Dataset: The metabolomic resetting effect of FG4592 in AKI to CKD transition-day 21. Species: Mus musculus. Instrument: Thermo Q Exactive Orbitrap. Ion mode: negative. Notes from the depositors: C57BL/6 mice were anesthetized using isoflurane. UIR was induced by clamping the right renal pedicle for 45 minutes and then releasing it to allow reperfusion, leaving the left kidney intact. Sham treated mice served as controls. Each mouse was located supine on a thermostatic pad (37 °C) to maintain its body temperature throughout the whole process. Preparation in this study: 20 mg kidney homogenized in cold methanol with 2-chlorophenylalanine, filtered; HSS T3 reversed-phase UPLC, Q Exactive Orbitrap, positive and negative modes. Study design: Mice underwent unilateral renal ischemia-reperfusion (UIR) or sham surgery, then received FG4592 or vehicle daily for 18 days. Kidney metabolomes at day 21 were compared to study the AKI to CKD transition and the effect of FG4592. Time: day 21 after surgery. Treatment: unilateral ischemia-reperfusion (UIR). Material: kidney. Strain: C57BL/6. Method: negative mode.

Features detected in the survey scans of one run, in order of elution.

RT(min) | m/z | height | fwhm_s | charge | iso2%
12.78 | 280.237 | 4.6e4 | 17 | - | -
12.78 | 166.025 | 4.4e4 | 39 | - | -
12.81 | 277.181 | 1.5e5 | 8 | - | -
12.81 | 550.353 | 1.1e5 | 14 | - | -
12.83 | 223.028 | 6.7e5 | 6 | - | -
12.83 | 284.224 | 3.6e5 | 6 | - | -
12.83 | 311.224 | 1.1e5 | 16 | - | -
12.83 | 135.084 | 7.6e4 | 13 | - | -
12.83 | 139.002 | 6.2e4 | 41 | - | -
12.83 | 673.482 | 5.3e4 | 15 | - | -
12.86 | 481.258 | 2.5e5 | 6 | - | -
12.86 | 676.311 | 2.2e5 | 11 | - | -
12.86 | 505.258 | 1.8e5 | 12 | - | -
12.86 | 243.197 | 1.8e5 | 14 | - | -
12.86 | 540.367 | 1.3e5 | 18 | - | -
12.86 | 124.998 | 4.7e4 | 48 | - | -
12.86 | 300.255 | 3.9e4 | 12 | - | -
12.88 | 598.374 | 7.4e4 | 13 | - | -
12.88 | 157.900 | 6.1e4 | 12 | - | -
12.88 | 560.382 | 5.7e4 | 12 | - | -
12.88 | 118.015 | 5.5e4 | 54 | - | -
12.88 | 613.265 | 5.3e4 | 21 | - | -
12.88 | 161.023 | 4.4e4 | 6 | - | -
12.88 | 186.076 | 3.9e4 | 8 | - | -
12.91 | 92.673 | 1.2e5 | 17 | - | -
12.91 | 447.165 | 1.1e5 | 12 | - | -
12.91 | 211.061 | 1.0e5 | 17 | - | -
12.91 | 524.280 | 9.5e4 | 6 | - | -
12.91 | 94.979 | 6.9e4 | 12 | - | -
12.91 | 178.087 | 5.5e4 | 23 | - | -
12.91 | 110.035 | 5.0e4 | 55 | - | -
12.91 | 305.098 | 4.1e4 | 24 | - | -
12.94 | 104.034 | 2.3e5 | 381 | - | -
12.96 | 571.290 | 7.5e5 | 6 | - | -
12.96 | 361.240 | 2.7e5 | 6 | - | -
12.96 | 191.107 | 2.3e5 | 6 | - | -
12.96 | 616.363 | 8.7e4 | 12 | - | -
12.96 | 167.045 | 4.7e4 | 9 | - | -
12.98 | 496.269 | 3.8e5 | 6 | - | -
12.98 | 329.092 | 7.1e4 | 12 | - | -
12.98 | 425.335 | 6.8e4 | 26 | - | -
12.98 | 125.899 | 6.8e4 | 44 | - | -
12.98 | 138.001 | 5.9e4 | 68 | - | -
12.98 | 150.038 | 5.5e4 | 47 | - | -
13.01 | 88.039 | 5.0e5 | 94 | - | -
13.01 | 142.086 | 7.9e4 | 67 | - | -
13.01 | 160.061 | 7.0e4 | 72 | - | -
13.01 | 180.059 | 4.5e4 | 20 | - | -
13.01 | 556.364 | 4.4e4 | 15 | - | -
13.04 | 344.136 | 7.3e5 | 5 | - | -
13.04 | 621.307 | 6.6e5 | 5 | - | -
13.04 | 140.985 | 2.0e5 | 112 | - | -
13.04 | 101.932 | 5.5e4 | 20 | - | -
13.06 | 95.024 | 9.9e4 | 90 | - | -
13.06 | 423.243 | 7.3e4 | 37 | - | -
13.06 | 185.081 | 7.1e4 | 28 | - | -
13.06 | 515.125 | 6.7e4 | 21 | - | -
13.06 | 127.039 | 6.2e4 | 8 | - | -
13.06 | 233.155 | 5.9e4 | 15 | - | -
13.09 | 607.200 | 6.7e5 | 9 | 1 | -
13.09 | 570.285 | 4.2e5 | 8 | - | -
13.09 | 255.197 | 3.4e5 | 8 | - | -
13.09 | 458.238 | 3.4e5 | 6 | - | -
13.09 | 663.486 | 7.3e4 | 12 | - | -
13.09 | 118.964 | 6.8e4 | 12 | - | -
13.09 | 196.984 | 5.5e4 | 32 | - | -
13.12 | 631.200 | 6.0e5 | 5 | 1 | -
13.12 | 216.853 | 9.3e4 | 15 | - | -
13.12 | 293.213 | 8.3e4 | 29 | - | -
13.12 | 848.604 | 4.7e4 | 28 | - | -
13.14 | 621.306 | 7.4e5 | 6 | 1 | -
13.14 | 160.935 | 3.3e5 | 38 | - | -
13.14 | 267.197 | 3.0e5 | 8 | - | -
13.14 | 324.201 | 1.2e5 | 9 | - | -
13.14 | 291.197 | 7.3e4 | 11 | - | -
13.14 | 303.198 | 6.1e4 | 12 | - | -
13.14 | 749.574 | 5.6e4 | 15 | - | -
13.17 | 161.044 | 8.4e5 | 245 | - | -
13.17 | 207.139 | 6.8e5 | 12 | 1 | -
13.17 | 546.285 | 4.5e5 | 6 | 1 | -
13.17 | 584.359 | 1.2e5 | 11 | - | -
13.17 | 554.338 | 8.1e4 | 12 | - | -
13.17 | 159.938 | 7.2e4 | 36 | - | -
13.19 | 656.203 | 6.9e5 | 9 | - | -
13.19 | 437.276 | 2.7e5 | 14 | 1 | -
13.19 | 165.934 | 2.1e5 | 17 | - | -
13.19 | 396.225 | 1.8e5 | 14 | - | -
13.19 | 623.262 | 1.4e5 | 8 | - | -
13.19 | 379.279 | 1.3e5 | 8 | - | -
13.19 | 286.185 | 1.2e5 | 11 | - | -
13.19 | 418.246 | 1.2e5 | 12 | - | -
13.19 | 801.551 | 1.0e5 | 29 | - | -
13.19 | 123.007 | 9.9e4 | 211 | - | -
13.19 | 811.534 | 9.3e4 | 15 | - | -
13.19 | 845.576 | 7.5e4 | 26 | - | -
13.19 | 159.102 | 7.5e4 | 21 | - | -
13.19 | 820.573 | 7.5e4 | 34 | 1 | -
13.19 | 870.588 | 5.7e4 | 12 | - | -
13.22 | 379.215 | 2.2e5 | 12 | - | -
13.22 | 457.237 | 1.5e5 | 5 | - | -
13.24 | 386.238 | 7.3e5 | 6 | - | -
13.24 | 459.204 | 6.0e5 | 6 | - | -
13.24 | 142.923 | 3.5e5 | 38 | - | -
13.24 | 146.965 | 1.6e5 | 8 | - | -
13.24 | 94.809 | 9.2e4 | 12 | - | -
13.24 | 876.577 | 7.5e4 | 12 | - | -
13.24 | 527.320 | 6.8e4 | 33 | - | -
13.24 | 403.307 | 6.5e4 | 8 | - | -
13.24 | 275.151 | 5.6e4 | 6 | - | -
13.27 | 458.240 | 3.0e5 | 5 | - | -
13.27 | 118.926 | 1.9e5 | 103 | - | -
13.27 | 300.255 | 1.3e5 | 6 | - | -
13.27 | 433.263 | 9.2e4 | 11 | - | -
13.27 | 485.093 | 8.9e4 | 8 | - | -
13.27 | 241.083 | 7.4e4 | 11 | - | -
13.27 | 92.673 | 6.6e4 | 11 | - | -
13.29 | 100.932 | 6.1e5 | 31 | - | -
13.29 | 432.223 | 3.8e5 | 5 | - | -
13.29 | 433.237 | 2.0e5 | 8 | - | -
13.29 | 134.888 | 1.9e5 | 6 | - | -
13.29 | 494.342 | 1.6e5 | 17 | - | -
13.29 | 844.573 | 1.5e5 | 20 | - | -
13.29 | 180.841 | 1.3e5 | 14 | - | -
13.29 | 333.209 | 1.2e5 | 16 | - | -
13.29 | 178.843 | 1.2e5 | 12 | - | -
13.29 | 117.074 | 1.1e5 | 32 | - | -
13.29 | 278.185 | 1.1e5 | 8 | - | -
13.29 | 370.161 | 9.8e4 | 6 | - | -
13.29 | 562.226 | 7.6e4 | 11 | - | -
13.32 | 359.085 | 7.9e5 | 12 | - | -
13.32 | 114.933 | 6.0e5 | 8 | - | -
13.32 | 395.061 | 5.8e5 | 8 | 1 | 52
13.32 | 243.197 | 5.7e5 | 8 | - | -
13.32 | 142.923 | 5.1e5 | 30 | - | -
13.32 | 747.568 | 4.8e5 | 72 | - | -
13.32 | 202.965 | 2.6e5 | 9 | - | -
13.32 | 138.889 | 2.2e5 | 15 | - | -
13.32 | 441.103 | 2.2e5 | 8 | - | -
13.32 | 85.998 | 2.1e5 | 8 | - | -
13.32 | 745.552 | 1.2e5 | 23 | - | -
13.32 | 817.581 | 1.1e5 | 12 | - | -
13.32 | 544.268 | 1.1e5 | 9 | - | -
13.32 | 538.351 | 9.9e4 | 12 | - | -
13.32 | 239.077 | 9.6e4 | 70 | - | -
13.32 | 178.025 | 9.6e4 | 15 | - | -
13.35 | 445.191 | 2.9e5 | 23 | - | -
13.35 | 143.921 | 1.7e5 | 15 | - | -
13.35 | 586.329 | 1.7e5 | 9 | - | -
13.35 | 576.054 | 1.6e5 | 9 | - | -
13.35 | 853.578 | 1.4e5 | 14 | - | -
13.35 | 128.070 | 1.4e5 | 43 | - | -
13.35 | 818.376 | 1.3e5 | 17 | - | -
13.35 | 449.314 | 1.3e5 | 6 | - | -
13.35 | 629.173 | 1.1e5 | 14 | - | -
13.35 | 857.677 | 9.9e4 | 23 | - | -
13.35 | 361.082 | 9.7e4 | 11 | - | -
13.37 | 313.239 | 7.6e5 | 8 | - | -
13.37 | 277.181 | 6.5e5 | 13 | - | -
13.37 | 647.322 | 2.6e5 | 9 | - | -
13.37 | 150.990 | 2.3e5 | 14 | - | -
13.37 | 323.022 | 1.9e5 | 18 | - | -
13.37 | 159.029 | 1.6e5 | 9 | - | -
13.37 | 132.867 | 1.5e5 | 11 | - | -
13.37 | 241.181 | 1.4e5 | 5 | - | -
13.37 | 504.311 | 1.3e5 | 18 | - | -
13.40 | 145.922 | 7.0e5 | 17 | - | -
13.40 | 369.241 | 6.4e5 | 21 | 1 | -
13.40 | 151.025 | 4.4e5 | 134 | - | -
13.40 | 333.051 | 3.2e5 | 17 | - | -
13.40 | 139.928 | 3.1e5 | 37 | - | -
13.40 | 455.029 | 3.1e5 | 18 | - | -
13.40 | 454.196 | 3.0e5 | 14 | - | -
13.40 | 146.921 | 2.3e5 | 15 | - | -
13.40 | 342.248 | 2.3e5 | 6 | - | -
13.40 | 529.121 | 2.1e5 | 20 | - | -
13.40 | 337.239 | 1.8e5 | 8 | - | -
13.40 | 124.006 | 1.8e5 | 9 | - | -
13.40 | 218.103 | 1.4e5 | 17 | - | -
13.42 | 512.337 | 7.2e5 | 10 | - | -
13.42 | 287.045 | 6.0e5 | 14 | - | -
13.42 | 724.461 | 5.8e5 | 10 | - | -
13.42 | 126.018 | 5.3e5 | 29 | - | -
13.42 | 274.094 | 5.0e5 | 14 | - | -
13.42 | 287.166 | 4.6e5 | 9 | - | -
13.42 | 123.901 | 4.3e5 | 10 | - | -
13.42 | 524.094 | 3.8e5 | 30 | - | -
13.42 | 369.251 | 3.2e5 | 14 | - | -
13.42 | 110.974 | 2.7e5 | 16 | - | -
13.42 | 463.096 | 2.5e5 | 13 | - | -
13.42 | 506.326 | 2.5e5 | 9 | - | -
13.42 | 807.504 | 2.5e5 | 43 | - | -
13.42 | 337.185 | 2.4e5 | 9 | - | -
13.42 | 191.055 | 2.2e5 | 7 | - | -
13.42 | 412.193 | 2.2e5 | 20 | - | -
13.42 | 405.305 | 1.9e5 | 15 | - | -
13.42 | 585.081 | 1.8e5 | 13 | - | -
13.42 | 221.082 | 8.6e4 | 178 | - | -
13.45 | 742.542 | 8.6e5 | 12 | - | -
13.45 | 539.076 | 7.2e5 | 12 | 1 | 40
13.45 | 782.501 | 6.5e5 | 21 | 1 | -
13.45 | 478.295 | 5.4e5 | 14 | - | -
13.45 | 359.224 | 5.0e5 | 12 | - | -
13.45 | 452.280 | 4.6e5 | 10 | - | -
13.45 | 671.467 | 3.9e5 | 15 | - | -
13.45 | 161.009 | 3.6e5 | 96 | - | -
13.45 | 575.053 | 3.6e5 | 20 | - | -
13.45 | 405.232 | 2.9e5 | 49 | - | -
13.45 | 577.050 | 2.3e5 | 15 | - | -
13.45 | 110.006 | 2.1e5 | 18 | - | -
13.45 | 154.946 | 2.1e5 | 10 | - | -
13.45 | 523.332 | 2.0e5 | 12 | - | -
13.45 | 747.519 | 1.9e5 | 9 | 1 | -
13.45 | 232.130 | 1.9e5 | 9 | - | -
13.45 | 585.511 | 1.2e5 | 7 | - | -
13.45 | 446.194 | 1.1e5 | 19 | - | -
13.45 | 544.104 | 1.1e5 | 10 | - | -
13.45 | 85.173 | 8.3e4 | 6 | - | -
13.45 | 428.190 | 7.7e4 | 15 | - | -
13.45 | 137.966 | 7.7e4 | 9 | - | -
13.47 | 301.239 | 8.5e5 | 9 | - | -
13.47 | 142.050 | 5.4e5 | 79 | - | -
13.47 | 277.145 | 5.3e5 | 15 | - | -
13.47 | 232.925 | 5.1e5 | 10 | - | -
13.47 | 283.265 | 4.8e5 | 18 | - | -
13.47 | 303.234 | 4.4e5 | 12 | - | -
13.47 | 379.270 | 4.2e5 | 36 | - | -
13.47 | 257.213 | 3.4e5 | 12 | - | -
13.47 | 738.510 | 3.4e5 | 13 | - | -
13.47 | 716.525 | 3.3e5 | 10 | - | -
13.47 | 129.018 | 3.2e5 | 182 | - | -
13.47 | 760.493 | 3.0e5 | 14 | 1 | -
13.47 | 82.953 | 3.0e5 | 9 | - | -
13.47 | 750.545 | 2.9e5 | 12 | 1 | -
13.47 | 281.249 | 2.5e5 | 12 | - | -
13.47 | 187.097 | 2.5e5 | 7 | - | -
13.47 | 393.269 | 2.3e5 | 12 | - | -
13.47 | 407.247 | 2.3e5 | 14 | - | -
13.47 | 133.922 | 2.2e5 | 15 | - | -
13.47 | 392.266 | 2.2e5 | 9 | - | -
13.47 | 195.905 | 2.2e5 | 10 | - | -
13.47 | 153.029 | 2.1e5 | 38 | - | -
13.47 | 368.264 | 1.5e5 | 10 | - | -
13.47 | 445.223 | 1.1e5 | 15 | - | -
13.47 | 552.332 | 1.0e5 | 18 | - | -
13.49 | 309.208 | 7.8e5 | 6 | - | -
13.49 | 569.338 | 7.0e5 | 12 | 1 | -
13.49 | 158.081 | 6.9e5 | 347 | - | -
13.49 | 455.252 | 6.4e5 | 40 | - | -
13.49 | 393.017 | 6.0e5 | 12 | - | -
13.49 | 525.115 | 5.2e5 | 12 | 1 | -
13.49 | 92.673 | 4.7e5 | 10 | - | -
13.49 | 96.008 | 4.4e5 | 17 | - | -
13.49 | 101.932 | 4.4e5 | 17 | - | -
13.49 | 329.270 | 4.1e5 | 6 | - | -
13.49 | 311.224 | 4.1e5 | 9 | - | -
13.49 | 172.957 | 4.0e5 | 17 | - | -
13.49 | 93.819 | 4.0e5 | 12 | - | -
13.49 | 126.904 | 3.9e5 | 18 | - | -
13.49 | 481.314 | 3.7e5 | 12 | - | -
13.49 | 94.003 | 3.6e5 | 33 | - | -
13.49 | 144.065 | 3.4e5 | 209 | - | -
13.49 | 365.223 | 3.4e5 | 12 | - | -
13.49 | 997.814 | 3.4e5 | 12 | 1 | -
13.49 | 370.279 | 3.3e5 | 14 | - | -
13.49 | 412.254 | 3.1e5 | 6 | - | -
13.49 | 725.463 | 2.9e5 | 13 | - | -
13.49 | 869.537 | 2.5e5 | 7 | - | -
13.49 | 98.938 | 2.5e5 | 12 | - | -
13.49 | 673.482 | 2.5e5 | 9 | - | -
13.49 | 616.363 | 2.3e5 | 10 | - | -
13.49 | 270.216 | 2.3e5 | 15 | - | -
13.49 | 592.364 | 2.1e5 | 21 | - | -
13.49 | 762.509 | 1.2e5 | 10 | - | -
13.49 | 372.276 | 1.2e5 | 9 | - | -
13.49 | 701.508 | 1.0e5 | 7 | - | -
13.49 | 599.043 | 9.4e4 | 9 | - | -
13.49 | 91.312 | 9.1e4 | 9 | - | -
13.52 | 642.364 | 7.3e5 | 17 | 1 | -
13.52 | 117.918 | 7.1e5 | 17 | - | -
13.52 | 774.547 | 7.0e5 | 12 | 1 | -
13.52 | 211.134 | 6.3e5 | 6 | - | -
13.52 | 542.105 | 5.6e5 | 21 | 1 | -
13.52 | 806.500 | 5.4e5 | 43 | - | -
13.52 | 810.532 | 5.0e5 | 13 | 1 | -
13.52 | 743.545 | 4.8e5 | 12 | 1 | -
13.52 | 793.504 | 3.2e5 | 15 | - | -
13.52 | 812.546 | 3.0e5 | 16 | - | -
13.52 | 109.998 | 2.6e5 | 46 | - | -
13.52 | 817.373 | 2.5e5 | 20 | - | -
13.52 | 764.525 | 2.3e5 | 12 | - | -
13.52 | 327.234 | 2.2e5 | 12 | - | -
13.52 | 93.008 | 2.1e5 | 74 | - | -
13.52 | 327.218 | 2.0e5 | 6 | - | -
13.52 | 817.504 | 1.9e5 | 14 | - | -
13.52 | 280.237 | 1.8e5 | 10 | - | -
13.52 | 130.943 | 1.8e5 | 18 | - | -
13.52 | 141.029 | 1.8e5 | 10 | - | -
13.52 | 773.535 | 8.9e4 | 12 | - | -
13.55 | 198.032 | 4.7e5 | 109 | - | -
13.55 | 112.998 | 4.1e5 | 50 | - | -
13.55 | 121.003 | 3.8e5 | 31 | - | -
13.55 | 450.136 | 2.7e5 | 35 | - | -
13.55 | 113.023 | 2.4e5 | 32 | - | -
13.55 | 669.452 | 2.0e5 | 9 | - | -
13.55 | 159.065 | 1.7e5 | 24 | - | -
13.55 | 672.471 | 1.7e5 | 15 | - | -
13.55 | 255.197 | 1.5e5 | 13 | - | -
13.55 | 717.529 | 1.4e5 | 12 | - | -
13.57 | 524.337 | 8.5e5 | 12 | 1 | -
13.57 | 356.281 | 6.2e5 | 6 | - | -
13.57 | 436.254 | 5.3e5 | 4 | - | -
13.57 | 151.060 | 3.3e5 | 122 | - | -
13.57 | 394.264 | 2.4e5 | 27 | - | -
13.57 | 508.342 | 1.8e5 | 24 | - | -
13.57 | 465.057 | 1.7e5 | 21 | - | -
13.57 | 109.933 | 1.6e5 | 57 | - | -
13.57 | 455.354 | 1.2e5 | 14 | - | -
13.57 | 636.352 | 1.1e5 | 6 | - | -
13.57 | 189.041 | 6.3e4 | 12 | - | -
13.57 | 127.039 | 5.8e4 | 9 | - | -
13.60 | 434.238 | 7.5e5 | 4 | - | -
13.60 | 88.039 | 7.0e5 | 35 | - | -
13.60 | 440.107 | 4.0e5 | 12 | - | -
13.60 | 163.060 | 2.5e5 | 32 | - | -
13.60 | 748.571 | 2.0e5 | 72 | - | -
13.60 | 474.264 | 1.5e5 | 15 | - | -
13.60 | 192.110 | 1.3e5 | 23 | - | -
13.60 | 457.026 | 1.2e5 | 23 | - | -
13.60 | 796.515 | 1.0e5 | 4 | - | -
13.62 | 609.215 | 3.6e5 | 9 | - | -
13.62 | 202.965 | 2.4e5 | 12 | - | -
13.62 | 180.841 | 1.3e5 | 9 | - | -
13.62 | 181.050 | 1.2e5 | 32 | - | -
13.62 | 98.023 | 9.2e4 | 29 | - | -
13.64 | 465.128 | 5.3e5 | 52 | - | -
13.64 | 305.213 | 3.3e5 | 5 | - | -
13.64 | 466.125 | 2.9e5 | 20 | - | -
13.64 | 138.889 | 2.6e5 | 9 | - | -
13.64 | 150.888 | 1.6e5 | 12 | - | -
13.64 | 118.898 | 1.5e5 | 9 | - | -
13.64 | 128.070 | 1.4e5 | 25 | - | -
13.64 | 586.329 | 1.3e5 | 11 | - | -
13.64 | 525.096 | 1.2e5 | 29 | - | -
13.64 | 178.843 | 1.1e5 | 23 | - | -
13.64 | 485.093 | 1.0e5 | 8 | - | -
13.64 | 519.177 | 8.9e4 | 23 | - | -
13.64 | 180.066 | 8.8e4 | 12 | - | -
13.64 | 223.082 | 8.4e4 | 15 | - | -
13.64 | 857.678 | 8.4e4 | 14 | - | -
13.64 | 185.081 | 7.5e4 | 25 | - | -
13.64 | 164.057 | 7.4e4 | 9 | - | -
13.67 | 535.305 | 4.9e5 | 8 | - | -
13.67 | 371.067 | 3.6e5 | 8 | - | -
13.67 | 161.913 | 2.5e5 | 25 | - | -
13.67 | 824.547 | 1.2e5 | 29 | - | -
13.67 | 639.202 | 1.1e5 | 9 | - | -
13.67 | 269.034 | 1.0e5 | 26 | - | -
13.67 | 196.984 | 9.9e4 | 25 | - | -
13.67 | 138.959 | 9.6e4 | 49 | - | -
13.67 | 146.965 | 8.2e4 | 11 | - | -
13.70 | 121.028 | 4.3e5 | 132 | - | -
13.70 | 138.018 | 1.4e5 | 32 | - | -
13.70 | 554.384 | 1.1e5 | 23 | - | -
13.70 | 138.055 | 9.4e4 | 15 | - | -
13.70 | 171.077 | 9.4e4 | 22 | - | -
13.70 | 408.298 | 8.4e4 | 12 | - | -
13.70 | 389.238 | 6.1e4 | 14 | - | -
13.72 | 295.228 | 4.3e5 | 8 | - | -
13.72 | 418.297 | 3.3e5 | 6 | - | -
13.72 | 160.934 | 2.4e5 | 28 | - | -
13.72 | 435.252 | 1.6e5 | 12 | - | -
13.72 | 317.249 | 1.1e5 | 9 | - | -
13.72 | 515.125 | 1.1e5 | 19 | - | -
13.72 | 102.026 | 1.0e5 | 23 | - | -
13.72 | 133.049 | 9.6e4 | 14 | - | -
13.72 | 808.511 | 9.3e4 | 11 | - | -
13.72 | 157.086 | 8.9e4 | 15 | - | -
13.72 | 267.197 | 8.3e4 | 9 | - | -
13.72 | 173.081 | 8.1e4 | 20 | - | -
13.72 | 212.999 | 5.9e4 | 14 | - | -
13.75 | 299.260 | 4.3e5 | 35 | 1 | -
13.75 | 357.123 | 2.8e5 | 9 | - | -
13.75 | 656.344 | 2.7e5 | 6 | - | -
13.75 | 216.853 | 1.9e5 | 19 | - | -
13.75 | 653.163 | 1.5e5 | 12 | 1 | -
13.75 | 151.039 | 1.3e5 | 25 | - | -
13.75 | 311.118 | 1.3e5 | 6 | - | -
13.75 | 159.029 | 1.2e5 | 26 | - | -
13.75 | 160.039 | 9.7e4 | 26 | - | -
13.75 | 95.024 | 9.2e4 | 20 | - | -
13.77 | 351.185 | 4.3e5 | 11 | - | -
13.77 | 315.197 | 3.8e5 | 6 | - | -
13.77 | 124.003 | 1.8e5 | 23 | - | -
13.77 | 105.018 | 1.5e5 | 36 | - | -
13.77 | 312.096 | 1.1e5 | 14 | - | -
13.77 | 115.039 | 1.1e5 | 33 | - | -
13.77 | 162.048 | 7.9e4 | 18 | - | -
13.77 | 832.607 | 7.8e4 | 17 | - | -
13.77 | 370.279 | 4.2e4 | 14 | - | -
13.80 | 538.317 | 5.3e5 | 8 | - | -
